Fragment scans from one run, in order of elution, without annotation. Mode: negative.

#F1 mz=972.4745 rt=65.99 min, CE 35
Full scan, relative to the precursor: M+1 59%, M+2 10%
strong (>30%): 306.0768 520.7173 561.2031 562.0743 562.9573 563.8411 612.6538 614.7448 673.2272 675.7556 690.9442 748.6554 843.1119 962.2616

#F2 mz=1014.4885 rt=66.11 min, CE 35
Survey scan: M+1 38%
strong (>30%): 306.0765 517.7219 561.1996 562.0789 562.9598 563.8433 614.7498 615.8041 673.2249 750.2159 843.1087 959.6902
medium (5-30%): 450.2204 747.1022

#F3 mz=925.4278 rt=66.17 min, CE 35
strong (>30%): 327.7406 517.3512 517.7230 520.7221 561.6385 562.0764 562.9585 614.7521 677.0333 750.2169 843.1137
medium (5-30%): 519.9578 675.7635 690.9789

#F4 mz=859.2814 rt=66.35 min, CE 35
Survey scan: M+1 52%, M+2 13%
strong (>30%): 727.2398 843.1094
medium (5-30%): 517.7232 518.0927 520.7230 561.1997 562.0760 562.9620 614.7468 615.7933 673.2253 674.4919 675.7609 841.1389

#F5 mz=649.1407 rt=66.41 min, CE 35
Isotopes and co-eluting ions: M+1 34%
strong (>30%): 397.1328 480.4940 483.0798 517.7241 517.9710 520.7235 561.2005 562.0797 562.9592 612.6588
medium (5-30%): 262.2135 483.7299 520.2190 520.4695

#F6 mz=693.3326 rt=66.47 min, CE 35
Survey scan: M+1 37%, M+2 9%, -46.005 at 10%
strong (>30%): 483.0750 517.7213 520.4743 562.0799 562.9580 614.7475 673.2365 675.7518 677.0272
medium (5-30%): 394.8489 483.7293 632.3161 637.5325 690.5001

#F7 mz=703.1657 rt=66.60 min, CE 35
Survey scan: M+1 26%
strong (>30%): 517.3542 517.7198 560.7622 561.1987 561.6415 562.0790 562.9604 612.6466 659.1770 675.7518 690.9705
medium (5-30%): 327.7440 563.8385 614.2136

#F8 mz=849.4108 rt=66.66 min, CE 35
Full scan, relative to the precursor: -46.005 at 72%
strong (>30%): 269.2122 482.1028 517.7213 520.7188 561.1968 563.8411 610.5731 612.6519 614.2086 616.8578 747.0955 839.1890 843.1180 846.0966

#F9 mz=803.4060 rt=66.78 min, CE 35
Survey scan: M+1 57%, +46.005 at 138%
strong (>30%): 562.9641 563.8425 612.6513 614.7450 690.9732 785.3973
medium (5-30%): 325.1672 364.0202 482.1043 483.0791 517.7224 517.9698 591.2703 609.2762

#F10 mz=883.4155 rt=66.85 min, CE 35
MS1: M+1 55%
strong (>30%): 325.1540 480.4952 483.0890 517.7199 520.0939 520.3439 561.1995 562.0790 562.9614 563.8397 612.6525 614.1790 690.9532 750.2167

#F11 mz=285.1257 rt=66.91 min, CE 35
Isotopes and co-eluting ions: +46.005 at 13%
strong (>30%): 101.8955 163.8745 267.0180 267.1583 267.1956
medium (5-30%): 97.0357 97.0405 97.0473 102.1413 124.9308 136.1719 195.0888 198.0594 237.2399

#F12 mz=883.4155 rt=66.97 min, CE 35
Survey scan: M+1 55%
strong (>30%): 482.4212 517.7227 520.7188 560.7714 561.2005 562.9582 612.6526 615.8001 675.7562 690.9612 750.2197 789.6867 841.1464
medium (5-30%): 518.3347

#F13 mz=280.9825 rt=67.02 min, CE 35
strong (>30%): 74.9375 81.9491 94.9533 103.1131 150.8127 168.0657 176.7902 176.8290 195.8222 195.8442 200.0485 200.0559 248.1387 248.1637

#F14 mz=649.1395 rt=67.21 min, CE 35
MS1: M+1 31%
strong (>30%): 425.2111 482.1090 502.5252 517.7228 517.9706 518.5947 560.7717 561.2063 562.0776 564.5371 605.1511 612.6569 614.7491 615.7995

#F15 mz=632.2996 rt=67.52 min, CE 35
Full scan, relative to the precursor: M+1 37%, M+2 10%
strong (>30%): 272.0890 517.7200 562.9583 563.8406 614.7465
medium (5-30%): 226.9043 254.0786 325.1530 483.0780 517.9595 520.4677 520.7223 560.7664 612.6487

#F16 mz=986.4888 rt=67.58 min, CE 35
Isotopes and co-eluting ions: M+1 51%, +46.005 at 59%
strong (>30%): 306.0780 325.1441 517.7182 517.9722 519.2163 562.0779 562.9626 563.8423 674.4896 748.6481 839.1736 959.6829 962.2579 966.1498

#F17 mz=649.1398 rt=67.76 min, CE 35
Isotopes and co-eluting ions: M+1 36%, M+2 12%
strong (>30%): 480.4992 480.7115 482.1035 516.9755 517.7208 560.3232 561.2010 562.9595 610.5680
medium (5-30%): 516.8089 517.4669 520.3497 520.4692 612.3055

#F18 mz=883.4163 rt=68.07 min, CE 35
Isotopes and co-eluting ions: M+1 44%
strong (>30%): 448.2624 517.7233 518.0887 520.2231 520.3467 520.4655 520.7239 560.3314 563.8372 612.6526 615.7994 750.2131
medium (5-30%): 576.2860 635.9077

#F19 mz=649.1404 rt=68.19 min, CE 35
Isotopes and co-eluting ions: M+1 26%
strong (>30%): 483.0754 517.7224 517.9753 560.7604 605.1514 612.6536 614.7509 615.7964
medium (5-30%): 325.1617 481.0172 481.1401 483.7253 517.4699 560.3231

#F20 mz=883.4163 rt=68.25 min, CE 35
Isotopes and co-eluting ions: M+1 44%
strong (>30%): 479.8477 482.1063 517.7196 517.9690 520.7221 560.3235 560.7537 562.9582 563.8359 673.2283 690.9385 750.2149 839.1868 841.1437

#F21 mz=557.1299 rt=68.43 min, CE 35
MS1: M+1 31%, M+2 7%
strong (>30%): 513.1404
medium (5-30%): 516.9748 517.4794 517.7211 517.9724 519.2165 520.3501
weak (<5%): 163.8869 175.0986 241.9962 428.6554 516.8197 517.5707 519.3333

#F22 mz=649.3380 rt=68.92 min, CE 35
strong (>30%): 397.1354 415.1430 480.4951 483.0744 516.9779 517.7214 519.2200 520.4699 520.7212 560.3278 561.1981 562.0819 562.9535 605.1525

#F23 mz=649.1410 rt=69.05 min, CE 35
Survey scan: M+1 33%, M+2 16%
strong (>30%): 480.4939 516.9757 517.7205 517.9631 518.2353 519.2189 560.3293 561.2031 562.0740 610.5710 612.6545
medium (5-30%): 481.0044 517.4683 520.8527

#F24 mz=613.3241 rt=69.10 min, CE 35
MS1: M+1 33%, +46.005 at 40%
strong (>30%): 325.1543 520.4763 561.2042 562.9569 595.3143
medium (5-30%): 246.1084 323.8446 481.0419 481.1373 481.3412 561.3974 561.6389 561.7137 562.0793

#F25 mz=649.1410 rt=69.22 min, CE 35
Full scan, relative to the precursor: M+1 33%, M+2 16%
strong (>30%): 325.1563 449.3897 483.0831 517.7219 519.2148 520.3439 560.3320 561.2053 562.9567 612.6530 614.7468
medium (5-30%): 518.9774 520.7258 565.6195

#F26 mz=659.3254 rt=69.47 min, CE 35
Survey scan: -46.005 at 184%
strong (>30%): 202.8817 481.7855 482.1021 505.2674 516.6609 517.3525 517.7214 518.7130 519.2156 561.2002 562.0804 612.6591 614.7438
medium (5-30%): 537.7604

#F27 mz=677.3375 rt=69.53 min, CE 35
strong (>30%): 325.1620 422.8003 480.4947 483.0777 517.7242 518.9584 519.2180 520.2161 520.7238 520.9603 560.7641 561.6365 562.5162 562.9493

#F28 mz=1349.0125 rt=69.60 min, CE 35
strong (>30%): 502.5069 517.7263 519.7137 520.7208 560.3282 562.0781 562.9614 612.6519 690.9389 747.0956 750.2098 964.8401 1105.4851 1120.6229

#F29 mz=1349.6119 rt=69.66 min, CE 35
strong (>30%): 480.4955 482.1064 483.0729 517.7233 518.8425 520.7161 560.3289 562.9579 614.7455 967.4410 1122.3676 1127.6479 1343.9696
medium (5-30%): 1126.3356

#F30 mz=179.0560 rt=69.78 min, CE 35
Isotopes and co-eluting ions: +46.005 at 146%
strong (>30%): 53.9572 64.0592 64.0716 64.0924 65.0909 65.0943 65.0958 74.0881 77.0306 96.9862 113.8588 121.1613 168.9147 168.9207

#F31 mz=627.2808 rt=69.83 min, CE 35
strong (>30%): 517.7260 519.2191 560.3298 560.7693 561.1987 562.0798 612.6576 614.1938 614.7476
medium (5-30%): 242.8205 483.0760 517.3517 561.6334 615.7983

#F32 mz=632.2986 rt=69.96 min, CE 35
strong (>30%): 254.0784 272.0891 561.2012 562.9587 614.1848
medium (5-30%): 275.8506 325.1579 399.0624 491.8885 502.5108 517.7225 519.2178 520.2219 520.7245

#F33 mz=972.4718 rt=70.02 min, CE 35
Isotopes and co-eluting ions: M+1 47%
strong (>30%): 306.0761 517.7233 519.2164 560.3254 561.2010 561.6462 563.8400 614.1902 614.7458 690.9628 839.1867 847.0677 959.6981 967.4388

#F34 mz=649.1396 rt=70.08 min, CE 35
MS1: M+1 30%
strong (>30%): 249.8810 397.1360 479.8507 520.7216 532.0740 560.1107 560.3275 560.7704 562.0767 562.9553 612.4712 614.7447 618.3993
medium (5-30%): 562.5222

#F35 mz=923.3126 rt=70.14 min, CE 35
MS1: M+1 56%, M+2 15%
strong (>30%): 727.2410
medium (5-30%): 517.7213 559.8928 560.3295 560.7654 561.1970 562.0800 562.9599 614.1786 690.9541 747.0936 750.2173
weak (<5%): 448.5402 502.5103

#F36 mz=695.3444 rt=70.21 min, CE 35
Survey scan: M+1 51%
strong (>30%): 479.8527 482.1083 483.7270 500.4122 517.7228 519.2168 520.4720 561.2043 615.7960 649.3373 690.9517
medium (5-30%): 482.4329 502.5140 520.2202

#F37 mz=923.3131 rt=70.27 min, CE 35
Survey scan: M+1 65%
strong (>30%): 727.2408 728.2444
medium (5-30%): 480.4970 482.1062 517.7203 519.2166 560.3249 561.1990 610.5861 612.6511 614.7450 673.2282 747.0989 750.2081

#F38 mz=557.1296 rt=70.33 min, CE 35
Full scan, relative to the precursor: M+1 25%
strong (>30%): 513.1403
medium (5-30%): 325.1620 479.8520 483.0777 502.4878 511.0997 519.2172
weak (<5%): 189.0275 434.3616 483.2889 517.7152 519.5927 539.5464 552.7561

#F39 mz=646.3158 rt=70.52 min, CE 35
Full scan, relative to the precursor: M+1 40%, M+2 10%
strong (>30%): 272.0892
medium (5-30%): 254.0785 373.2210 517.7238 519.2181 562.9607 614.7442
weak (<5%): 210.0880 479.8537 482.1072 483.0767 520.4722 520.7177 560.3257

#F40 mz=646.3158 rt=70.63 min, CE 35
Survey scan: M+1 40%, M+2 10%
strong (>30%): 272.0892
medium (5-30%): 254.0782 273.0930 480.4910 482.3091 483.0761 517.7198 519.2139 520.3496 520.4667 560.3276 562.9591 563.8375 614.7461

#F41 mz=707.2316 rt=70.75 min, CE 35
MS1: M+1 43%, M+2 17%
strong (>30%): 471.1301 480.4962 482.1089 483.0790 519.7200 539.1193 560.3288 560.7648 562.0737 614.1826 614.7444 690.9605
medium (5-30%): 513.1380 562.9532

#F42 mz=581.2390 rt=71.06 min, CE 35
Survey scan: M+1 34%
strong (>30%): 520.3446 560.3318 561.2053 562.9570 563.8396
medium (5-30%): 185.1018 325.1627 456.1694 471.3352 483.7295 487.5414 505.8381 518.0864 535.6083

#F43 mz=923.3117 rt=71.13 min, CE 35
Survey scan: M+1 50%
strong (>30%): 727.2418 747.2660 781.2507 875.2968 905.3043
medium (5-30%): 479.8589 483.0756 517.7211 519.2192 520.3433 567.1891 729.2537 747.0980 750.2135

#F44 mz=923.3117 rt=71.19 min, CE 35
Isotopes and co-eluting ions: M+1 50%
strong (>30%): 727.2408 747.2666 781.2523 875.2962 905.3049
medium (5-30%): 517.7230 519.2093 561.2021 562.9598 567.1863 728.2426 729.2546 748.2703 906.3066

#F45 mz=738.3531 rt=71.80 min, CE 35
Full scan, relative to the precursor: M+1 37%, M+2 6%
strong (>30%): 424.8729 515.4969 517.7191 519.2178 519.7179 520.7133 560.3289 560.7645 562.0774 562.9563 614.1926 614.7455 674.4891 690.9600

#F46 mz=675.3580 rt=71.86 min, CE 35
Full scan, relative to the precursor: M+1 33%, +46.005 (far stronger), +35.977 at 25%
strong (>30%): 397.1354 398.1402 483.7216 517.3489 519.2183 560.3267 561.2001 562.9622 563.8377 673.2277
medium (5-30%): 179.0068 475.8925 479.5339 479.8524

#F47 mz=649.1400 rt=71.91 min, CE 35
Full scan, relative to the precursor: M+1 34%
strong (>30%): 296.0351 479.3832 479.8492 483.0768 519.2168 519.7152 520.3419 520.7131 561.6412 562.0859 562.9600 563.8404 605.1551 615.7986

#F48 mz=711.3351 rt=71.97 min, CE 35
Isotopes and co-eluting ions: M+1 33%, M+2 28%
strong (>30%): 425.1951 483.0732 483.7274 517.3576 518.8427 519.2184 560.3265 560.7592 561.2017 562.9595 563.8403 614.7494 690.9414
medium (5-30%): 562.5151

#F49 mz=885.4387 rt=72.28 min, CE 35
strong (>30%): 325.1712 385.4396 483.7288 502.5346 519.2158 519.7112 520.4721 520.7224 545.9781 560.3296 560.7676 563.8422 610.5842 614.7485

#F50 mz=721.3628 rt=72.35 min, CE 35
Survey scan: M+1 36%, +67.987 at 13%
strong (>30%): 460.6523 481.1359 519.2192 520.4701 520.9713 560.3275 562.0769 614.2004 614.7431 615.7992 675.3707 675.7645 690.9840
medium (5-30%): 479.8612

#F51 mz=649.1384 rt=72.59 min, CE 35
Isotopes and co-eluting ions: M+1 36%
strong (>30%): 450.5056 516.7294 517.4747 518.8383 519.2180 520.3460 520.4703 560.3232 561.2000 562.0826 563.8381 614.1710 614.7440 615.8005

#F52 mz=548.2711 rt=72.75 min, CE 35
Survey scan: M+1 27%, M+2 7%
strong (>30%): 450.5132 450.7902 482.8558 482.9071 483.0792 483.7290 518.0928 518.3445 518.7177 518.9695 519.2178 520.4703 520.7222 520.8471

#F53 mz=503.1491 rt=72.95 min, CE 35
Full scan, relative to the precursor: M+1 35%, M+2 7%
strong (>30%): 200.9698 256.9351 369.7192 381.4285 386.6860 424.8075 426.2082 436.4224 436.6732 480.4964 480.8105 489.0145 489.2051 489.3561

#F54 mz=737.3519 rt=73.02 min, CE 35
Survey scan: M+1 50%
strong (>30%): 251.0713 394.8273 450.5128 481.0343 483.7242 517.9675 518.9700 519.2142 520.7124 561.1981 563.8423 614.1721 614.7483 690.9476

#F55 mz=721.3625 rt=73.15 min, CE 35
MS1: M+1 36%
strong (>30%): 675.3623
medium (5-30%): 397.1349 450.5101 517.3544 520.3439 520.7200 560.3304 562.5171 562.9584 563.8409 612.6516 614.7479 615.7961 690.9392

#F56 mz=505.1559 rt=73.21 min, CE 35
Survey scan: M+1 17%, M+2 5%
strong (>30%): 135.0792 155.9610 263.2127 373.8145 395.3872 395.4545 420.0751 436.6577 448.5432 480.2689 480.4930 499.0805 499.4906 502.4964

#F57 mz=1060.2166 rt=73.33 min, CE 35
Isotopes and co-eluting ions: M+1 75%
strong (>30%): 809.1497 810.1561
medium (5-30%): 520.7205 560.7578 561.2008 563.8420 614.7467 673.2275 690.9468 789.6589 870.4517 964.8386 966.1249 967.4329

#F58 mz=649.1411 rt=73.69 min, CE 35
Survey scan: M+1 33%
strong (>30%): 480.4983 483.7288 517.9724 519.2208 520.7193 605.1510 612.6536 614.7483 615.8021
medium (5-30%): 198.0058 425.1989 450.7985 518.9576 613.6922

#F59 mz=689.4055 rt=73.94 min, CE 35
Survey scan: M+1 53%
strong (>30%): 425.1868 480.4937 519.2201 561.2048 562.9606 563.8416 584.6865 610.5735 614.1573 615.8040
medium (5-30%): 190.9847 386.9979 449.8299 596.8416

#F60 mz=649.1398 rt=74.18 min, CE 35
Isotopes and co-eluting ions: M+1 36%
strong (>30%): 384.0170 480.4969 481.1334 516.9841 517.4663 560.3274 561.1976 562.5214 563.8392 611.6043 612.6553
medium (5-30%): 393.6931 480.7058 518.8370

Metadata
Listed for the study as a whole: Petroselinum crispum, blank sample
Instrument: LTQ-FT (Thermo Fisher Scientific)
Sample: treatment: cultivation shelf grown; organism: Petroselinum crispum; tissue: shoot
Title: LC-MS analysis of parsley
Accession: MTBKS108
